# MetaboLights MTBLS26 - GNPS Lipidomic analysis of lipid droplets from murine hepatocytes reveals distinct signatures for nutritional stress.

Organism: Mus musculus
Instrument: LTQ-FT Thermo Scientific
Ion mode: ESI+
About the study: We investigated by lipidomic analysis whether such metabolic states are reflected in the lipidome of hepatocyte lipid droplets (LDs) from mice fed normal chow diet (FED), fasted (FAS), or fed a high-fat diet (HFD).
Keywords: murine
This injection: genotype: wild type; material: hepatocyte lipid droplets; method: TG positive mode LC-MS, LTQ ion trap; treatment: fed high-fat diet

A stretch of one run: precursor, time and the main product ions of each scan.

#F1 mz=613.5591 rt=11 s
S, 30-100%: 355.0908 356.0866 357.0119 358.0618. M, 10-30%: 221.1049 313.3662 340.3240 373.0878 578.5182 595.8201. W, 0-10%: 222.0495 223.2662 266.9360 268.8209 282.2248 314.3667 339.1098 342.1324 344.1420 465.0464 491.1273 494.6029 595.0384.

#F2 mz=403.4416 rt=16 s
S, 30-100%: 385.0983 386.1436. M, 10-30%: 217.1346 253.0984 334.9209 343.0603 367.7647 368.3295. W, 0-10%: 190.2228 213.1289 221.0028 230.2328 246.0476 256.8624 272.9548 313.2568 315.3242 328.9055 339.8607 344.2263 344.9428 356.3154 357.9987 361.8156 367.0978 370.9254 375.2652 389.9054 394.1047 394.6895.

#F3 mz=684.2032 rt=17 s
S, 30-100%: 340.9864 428.9423. M, 10-30%: 355.0974. W, 0-10%: 207.0766 221.0901 267.0253 281.2077 630.6339 666.5789.

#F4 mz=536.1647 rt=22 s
S, 30-100%: 280.9976 502.8795 518.7278.

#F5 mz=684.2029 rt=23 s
S, 30-100%: 340.9583 428.9794. M, 10-30%: 355.0529. W, 0-10%: 267.0179 281.1595 324.9991 494.4261 666.4797.

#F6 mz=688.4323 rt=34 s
S, 30-100%: 343.2854 431.0338 433.1016 671.6490. M, 10-30%: 341.8650 345.0435 355.0967 359.0004 428.9503 504.9642 552.8638 650.2206 670.2581. W, 0-10%: 221.2727 223.2727 241.0909 283.0909 358.1818 360.0909 365.1818 596.4545 646.9091.

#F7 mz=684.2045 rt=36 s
S, 30-100%: 428.9369. M, 10-30%: 340.9600 355.0758. W, 0-10%: 267.0371 281.1625 444.9831.

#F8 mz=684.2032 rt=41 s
S, 30-100%: 428.9486. M, 10-30%: 341.0643 355.1140. W, 0-10%: 267.0386 666.5696.

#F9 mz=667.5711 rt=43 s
S, 30-100%: 367.2951 368.4220 650.3552. M, 10-30%: 212.9514 354.0851 393.3220 649.0903. W, 0-10%: 369.3636 491.4546 604.5455.

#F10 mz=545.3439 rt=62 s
S, 30-100%: 184.0774 526.2958 527.2991. M, 10-30%: 185.0356.

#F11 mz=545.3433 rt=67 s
S, 30-100%: 184.1052 526.3228 527.2978. W, 0-10%: 185.0469.

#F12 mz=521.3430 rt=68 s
S, 30-100%: 184.0666 503.3023. M, 10-30%: 185.0630 502.2665.
